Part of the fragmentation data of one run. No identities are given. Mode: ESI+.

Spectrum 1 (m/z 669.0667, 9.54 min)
# mz,relative abundance
258.0856,0.18
325.2102,0.25
327.2363,0.23
365.1356,1.00
366.1415,0.30
378.2488,0.17
529.2915,0.18
536.6288,0.17
630.1921,0.36
667.4077,0.21

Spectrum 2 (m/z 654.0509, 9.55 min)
# mz,relative abundance
221.1391,0.30
277.1015,0.26
295.1433,0.26
345.8606,0.23
365.1328,0.47
366.1479,0.52
382.9039,0.24
612.3812,0.26
616.1732,0.40
654.0505,1.00

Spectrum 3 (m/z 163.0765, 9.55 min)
# mz,relative abundance
101.9579,0.15
105.0338,1.00
120.0815,0.13
134.0934,0.21
135.1044,0.29
145.0797,0.13
150.1306,0.15
161.0694,0.17
161.0932,0.20
163.0744,0.40

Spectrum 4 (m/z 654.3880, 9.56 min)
# mz,relative abundance
365.1346,0.26
419.2438,0.13
565.9954,0.14
582.0879,0.13
596.3582,0.13
610.0243,0.17
614.0764,0.15
647.0319,0.13
652.0368,0.13
654.3796,1.00

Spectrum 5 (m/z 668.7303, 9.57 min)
# mz,relative abundance
325.2092,0.14
365.1348,1.00
366.1387,0.67
366.2651,0.12
624.7028,0.16
630.1882,0.28
639.7046,0.18
644.3353,0.12
667.0453,0.12
668.7230,0.38

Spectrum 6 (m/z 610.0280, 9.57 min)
# mz,relative abundance
133.0851,0.25
166.0888,0.22
168.1160,0.21
213.7876,0.20
221.1346,0.32
243.1564,0.21
287.1665,0.39
365.1402,0.53
608.0173,0.31
610.0225,1.00

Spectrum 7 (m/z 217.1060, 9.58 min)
# mz,relative abundance
97.9863,0.08
98.0060,0.10
105.0353,0.10
165.0030,0.08
168.0953,0.12
169.1446,0.09
185.0824,0.09
198.1834,0.08
214.9823,0.09
217.1039,1.00

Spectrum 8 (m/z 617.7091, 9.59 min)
# mz,relative abundance
124.0813,0.30
133.0862,0.36
221.1395,0.30
321.1147,0.26
365.1423,0.60
540.0052,0.54
595.3466,0.62
595.6808,0.53
614.6582,0.30
616.1743,1.00

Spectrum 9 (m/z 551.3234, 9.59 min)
# mz,relative abundance
102.0705,0.15
103.0702,0.15
188.1050,0.16
226.1180,0.17
237.1425,0.17
276.1615,0.15
291.2287,0.19
380.4543,0.15
508.4347,0.16
551.3234,1.00

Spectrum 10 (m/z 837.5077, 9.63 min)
# mz,relative abundance
133.0896,0.16
144.0748,0.14
159.1029,0.17
387.0784,0.15
493.3493,0.16
586.2056,0.14
622.0226,0.22
675.2161,0.14
815.1391,0.14
837.4959,1.00

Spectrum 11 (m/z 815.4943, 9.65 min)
# mz,relative abundance
102.0665,0.09
184.0721,0.27
185.0798,0.09
219.1282,0.10
256.8689,0.09
577.7555,0.09
582.3473,0.09
620.0634,0.09
813.6925,0.18
815.4872,1.00

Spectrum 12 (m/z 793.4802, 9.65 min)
# mz,relative abundance
117.0951,0.04
166.0862,0.05
273.2292,0.05
331.2071,0.05
365.1404,0.08
366.1262,0.06
451.2334,0.05
749.9380,0.05
790.9849,0.13
793.4711,1.00

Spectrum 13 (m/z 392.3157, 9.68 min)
# mz,relative abundance
234.0663,0.10
241.0600,0.14
269.0673,0.10
327.1305,0.11
349.0137,0.11
354.7629,0.10
358.0052,0.10
370.2638,0.13
371.2601,0.14
392.3123,1.00

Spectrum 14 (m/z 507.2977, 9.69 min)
# mz,relative abundance
178.9715,0.09
218.0895,0.09
247.0574,0.09
309.1563,0.10
368.8827,0.11
461.4494,0.10
483.9173,0.11
499.9621,0.10
505.2844,0.18
507.2941,1.00

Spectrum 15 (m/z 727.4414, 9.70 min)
# mz,relative abundance
155.1042,0.05
209.1156,0.06
247.2018,0.09
291.2313,0.05
382.1138,0.05
388.2783,0.09
428.2608,0.05
590.5598,0.05
658.8351,0.05
727.4333,1.00

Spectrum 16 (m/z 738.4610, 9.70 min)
# mz,relative abundance
365.1311,0.11
392.3106,0.09
394.3291,1.00
395.3324,0.26
396.3351,0.13
705.4168,0.12
705.9147,0.12
735.3779,0.12
735.4125,0.08
738.4627,0.12

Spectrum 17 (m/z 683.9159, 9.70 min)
# mz,relative abundance
102.0705,0.11
169.0825,0.11
221.1520,0.13
235.1302,0.11
341.2064,0.25
365.1334,1.00
366.1348,0.41
403.2424,0.09
610.6685,0.09
683.9113,0.58

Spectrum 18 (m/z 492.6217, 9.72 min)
# mz,relative abundance
188.1055,0.78
233.0688,0.80
284.8208,0.79
326.0481,0.79
338.1136,0.85
356.9104,0.76
419.1747,1.00
490.2113,0.79
490.9342,0.91
490.9783,0.80

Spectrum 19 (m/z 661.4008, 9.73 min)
# mz,relative abundance
133.0870,0.11
177.1152,0.10
248.2036,0.09
341.2090,0.33
362.9134,0.19
365.1337,0.18
366.1391,0.16
659.0395,0.10
659.4117,0.09
661.3923,1.00

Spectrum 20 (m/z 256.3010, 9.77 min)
# mz,relative abundance
111.1154,0.07
137.1301,0.10
154.9629,0.11
165.9810,0.08
166.0451,0.07
194.9355,0.08
214.2125,0.07
220.9140,0.08
236.9448,0.07
256.2991,1.00

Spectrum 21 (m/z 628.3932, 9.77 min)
# mz,relative abundance
322.9737,0.49
323.9763,0.23
324.9692,0.33
325.2107,0.11
325.9747,0.27
327.2277,1.00
328.2360,0.13
381.8257,0.11
407.2035,0.08
572.0242,0.09

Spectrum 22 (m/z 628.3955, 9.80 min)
# mz,relative abundance
172.1107,0.12
322.9752,0.11
323.9723,0.10
324.9695,0.23
325.2167,0.24
326.2121,0.11
327.2271,1.00
328.2312,0.23
329.2348,0.18
595.3572,0.10

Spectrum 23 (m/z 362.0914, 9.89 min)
# mz,relative abundance
111.0052,0.07
116.0518,0.20
126.0273,0.05
156.9921,0.34
172.1149,0.44
175.0131,0.05
228.0844,0.15
293.1396,0.05
301.1393,0.09
362.0899,1.00

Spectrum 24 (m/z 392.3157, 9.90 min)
# mz,relative abundance
113.0200,0.11
143.0826,0.11
243.0694,0.11
256.0593,0.10
259.0648,0.12
339.0032,0.16
359.0075,0.09
371.2447,0.12
390.2966,0.28
392.3125,1.00

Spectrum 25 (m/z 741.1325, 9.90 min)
# mz,relative abundance
116.0537,0.24
172.1136,0.19
173.1208,0.15
285.0303,0.15
300.9911,0.15
343.0150,0.15
402.0268,1.00
404.0236,0.61
405.0250,0.37
639.3850,0.16

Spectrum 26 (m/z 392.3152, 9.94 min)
# mz,relative abundance
152.0558,0.07
184.0739,0.08
185.0743,0.07
185.9851,0.11
288.9127,0.07
295.2765,0.07
297.9809,0.07
362.2615,0.08
390.2967,0.12
392.3141,1.00

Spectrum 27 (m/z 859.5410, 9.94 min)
# mz,relative abundance
241.1371,0.13
266.1047,0.14
361.1071,0.13
460.2017,0.13
672.4929,0.18
689.3864,0.15
780.2626,0.15
792.6639,0.13
814.8714,0.13
859.5362,1.00

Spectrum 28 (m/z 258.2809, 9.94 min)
# mz,relative abundance
123.1210,0.35
124.9696,0.41
127.1527,0.50
131.0921,0.43
187.1703,0.36
224.9673,0.36
232.9259,0.37
247.0134,0.34
256.3001,0.67
258.2784,1.00

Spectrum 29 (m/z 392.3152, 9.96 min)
# mz,relative abundance
146.0642,0.09
172.9944,0.09
174.9605,0.09
252.1287,0.10
262.0556,0.09
272.0593,0.10
316.0953,0.08
335.9687,0.08
358.0052,0.10
392.3107,1.00

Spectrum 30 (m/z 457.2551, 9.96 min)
# mz,relative abundance
144.1009,0.11
164.1063,0.11
268.8747,0.10
285.1388,0.28
302.1489,0.12
335.1375,0.12
392.3073,0.10
436.1757,0.12
445.6827,0.11
457.2506,1.00

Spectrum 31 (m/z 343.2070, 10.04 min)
# mz,relative abundance
159.0777,0.40
174.1864,0.30
206.9324,0.45
230.2449,0.51
231.2433,0.29
240.7634,0.34
258.9464,0.28
309.8741,0.30
341.2096,0.44
343.2076,1.00

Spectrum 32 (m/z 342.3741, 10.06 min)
# mz,relative abundance
159.0827,0.07
163.0760,0.06
174.9763,0.07
203.9770,0.06
208.9556,0.06
212.2394,0.16
226.2377,0.07
273.9897,0.08
331.2143,0.06
342.3715,1.00

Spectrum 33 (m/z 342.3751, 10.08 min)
# mz,relative abundance
174.1848,0.16
175.1870,0.13
203.9117,0.12
230.2521,0.09
236.9433,0.15
273.1469,0.15
281.2482,0.11
297.8779,0.09
298.3418,0.12
342.3716,1.00

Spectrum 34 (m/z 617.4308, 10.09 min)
# mz,relative abundance
194.0003,0.34
256.0402,0.35
291.2312,0.37
292.9216,0.35
313.2057,0.47
325.2019,0.37
346.2656,0.36
475.9830,0.60
540.0084,1.00
557.1741,0.45

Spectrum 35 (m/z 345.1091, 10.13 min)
# mz,relative abundance
143.9935,0.04
156.1376,0.16
157.1433,0.04
163.0760,0.04
192.9456,0.04
278.9466,0.04
302.1247,0.04
342.3754,0.05
343.2183,0.05
345.1053,1.00

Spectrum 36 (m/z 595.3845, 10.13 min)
# mz,relative abundance
155.0687,0.02
156.1345,0.03
213.9330,0.02
236.0557,0.02
275.1533,0.06
345.1038,0.24
346.1057,0.04
347.1064,0.03
495.2428,0.03
595.3808,1.00

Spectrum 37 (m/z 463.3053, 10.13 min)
# mz,relative abundance
245.1933,0.04
338.1708,0.04
344.1933,0.04
386.1977,0.04
392.2284,0.04
422.2728,0.04
434.9006,0.04
440.8307,0.05
445.2921,0.06
463.3011,1.00

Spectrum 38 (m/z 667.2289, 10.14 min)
# mz,relative abundance
156.1364,0.12
157.1394,0.04
172.1133,0.04
336.1584,0.05
341.2128,0.05
343.2244,0.07
345.1071,1.00
346.1120,0.25
347.1038,0.15
363.1106,0.05

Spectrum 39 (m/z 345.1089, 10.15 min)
# mz,relative abundance
156.1375,0.24
157.1383,0.04
181.0675,0.04
184.0685,0.04
197.1844,0.04
244.9129,0.04
299.9458,0.04
331.2578,0.04
335.7536,0.04
345.1069,1.00

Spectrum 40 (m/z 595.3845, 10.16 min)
# mz,relative abundance
151.0366,0.06
241.9197,0.06
250.1765,0.07
331.1744,0.10
334.3001,0.05
345.1044,0.26
346.1063,0.08
381.0835,0.05
401.2625,0.06
595.3793,1.00

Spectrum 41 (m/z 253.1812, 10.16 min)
# mz,relative abundance
105.0700,0.09
121.0649,0.09
147.0014,0.12
153.0661,0.09
158.9296,0.10
159.0777,0.12
167.0262,0.09
167.0777,0.11
192.0317,0.10
253.1791,1.00

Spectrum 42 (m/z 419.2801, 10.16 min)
# mz,relative abundance
142.1249,0.04
172.0611,0.04
269.9167,0.04
293.1350,0.10
332.9624,0.04
333.1664,0.04
347.1868,0.04
366.4213,0.04
386.0687,0.05
419.2747,1.00

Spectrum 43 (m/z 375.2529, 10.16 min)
# mz,relative abundance
101.9459,0.07
123.1100,0.07
169.0152,0.07
170.9040,0.07
187.0724,0.07
244.0789,0.06
272.8674,0.08
273.1930,0.10
293.9478,0.08
375.2513,1.00

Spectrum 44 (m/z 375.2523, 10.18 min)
# mz,relative abundance
96.9234,0.05
149.8918,0.05
185.0933,0.07
229.9529,0.05
253.7146,0.05
280.9480,0.07
285.0223,0.05
315.1868,0.11
323.7845,0.05
375.2505,1.00

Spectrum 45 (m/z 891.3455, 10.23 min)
# mz,relative abundance
270.3145,0.60
271.3201,0.08
345.2540,0.04
539.9937,0.05
622.0294,1.00
623.0276,0.29
624.0435,0.05
633.2857,0.05
700.2775,0.06
711.2110,0.05

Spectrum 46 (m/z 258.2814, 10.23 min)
# mz,relative abundance
204.8991,0.91
210.0705,1.00
211.0986,0.80
218.1454,0.83
219.1194,0.81
222.1791,0.74
224.1324,0.89
233.9416,0.77
235.1303,0.96
240.1339,0.97

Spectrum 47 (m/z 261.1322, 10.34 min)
# mz,relative abundance
105.0700,0.07
117.9278,0.10
160.9911,0.09
165.0874,0.08
183.9578,0.07
200.9809,0.07
259.0776,0.08
259.2082,0.08
259.2770,0.10
261.1303,1.00

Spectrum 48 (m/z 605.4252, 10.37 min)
# mz,relative abundance
217.0297,0.15
319.9531,0.14
327.2225,0.15
475.8907,0.16
497.8814,0.14
500.8700,0.15
536.8314,0.15
544.8615,0.15
574.3781,0.14
605.4249,1.00

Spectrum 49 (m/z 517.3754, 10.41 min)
# mz,relative abundance
102.0684,0.69
230.9860,0.81
262.9165,0.65
335.9030,0.65
374.9812,1.00
427.8776,0.67
432.8857,0.67
473.0080,0.67
482.2985,0.67
485.5602,0.83

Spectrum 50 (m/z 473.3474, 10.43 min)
# mz,relative abundance
136.9157,0.09
138.9985,0.11
167.9405,0.09
174.1112,0.09
206.1028,0.09
241.0258,0.10
254.1646,0.09
314.8474,0.09
427.9928,0.09
473.3409,1.00

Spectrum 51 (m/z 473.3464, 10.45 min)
# mz,relative abundance
173.0781,0.15
299.1535,0.11
306.0205,0.12
380.8075,0.11
407.1962,0.12
411.4481,0.10
418.9950,0.13
444.9414,0.11
471.3991,0.10
473.3450,1.00

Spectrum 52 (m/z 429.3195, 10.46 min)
# mz,relative abundance
105.0679,0.13
133.0613,0.13
182.1053,0.14
261.1060,0.12
341.2163,0.14
383.1919,0.13
385.1657,0.14
389.7137,0.13
407.2092,0.14
429.3187,1.00

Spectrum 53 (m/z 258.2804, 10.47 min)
# mz,relative abundance
163.1115,0.62
170.1087,0.59
174.1348,0.50
185.9145,0.65
190.1114,0.59
202.9606,0.53
215.1777,0.52
224.0815,0.51
236.1107,0.57
258.2824,1.00

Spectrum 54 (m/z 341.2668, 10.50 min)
# mz,relative abundance
163.0760,0.10
207.1045,0.09
211.1650,0.10
234.9989,0.09
281.1880,0.10
282.1868,0.09
325.2183,0.10
334.0854,0.13
339.2246,0.11
341.2658,1.00

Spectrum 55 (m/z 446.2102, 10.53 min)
# mz,relative abundance
329.1453,0.19
344.1281,0.17
344.1740,0.24
358.1505,0.21
370.1527,0.17
372.1676,0.17
373.1705,0.14
403.1891,0.15
414.1758,0.16
446.2050,1.00

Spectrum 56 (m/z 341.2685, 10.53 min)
# mz,relative abundance
159.0827,0.10
166.9414,0.12
171.0133,0.13
187.0288,0.12
249.9184,0.13
260.8779,0.11
273.2588,0.14
294.9757,0.10
339.2929,0.15
341.2639,1.00

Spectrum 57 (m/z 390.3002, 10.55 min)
# mz,relative abundance
108.0840,0.10
154.9407,0.12
191.1420,0.11
194.9496,0.10
318.6660,0.11
328.8391,0.10
342.0994,0.11
360.0341,0.14
371.2779,0.17
390.2983,1.00

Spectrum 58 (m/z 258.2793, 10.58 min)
# mz,relative abundance
182.1108,0.53
198.1554,0.50
204.9389,0.45
218.0954,0.43
226.1241,0.62
232.9213,0.54
232.9746,0.59
234.9777,0.59
256.2697,0.43
258.2780,1.00

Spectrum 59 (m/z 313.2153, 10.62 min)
# mz,relative abundance
105.0416,0.14
149.0597,0.20
169.0982,0.12
191.0293,0.10
213.0280,0.09
242.9673,0.09
290.0677,0.11
297.1861,0.10
311.2515,0.10
313.2156,1.00

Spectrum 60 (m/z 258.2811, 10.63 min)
# mz,relative abundance
118.0036,0.69
173.1318,0.93
179.0648,0.68
196.9137,0.70
206.9812,1.00
214.9796,0.80
235.1975,0.79
240.1279,0.64
243.1721,0.65
245.1219,0.74

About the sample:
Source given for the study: mixed oral bacterial isolates
Instrument: maXis
Material: biofilm extract
Title: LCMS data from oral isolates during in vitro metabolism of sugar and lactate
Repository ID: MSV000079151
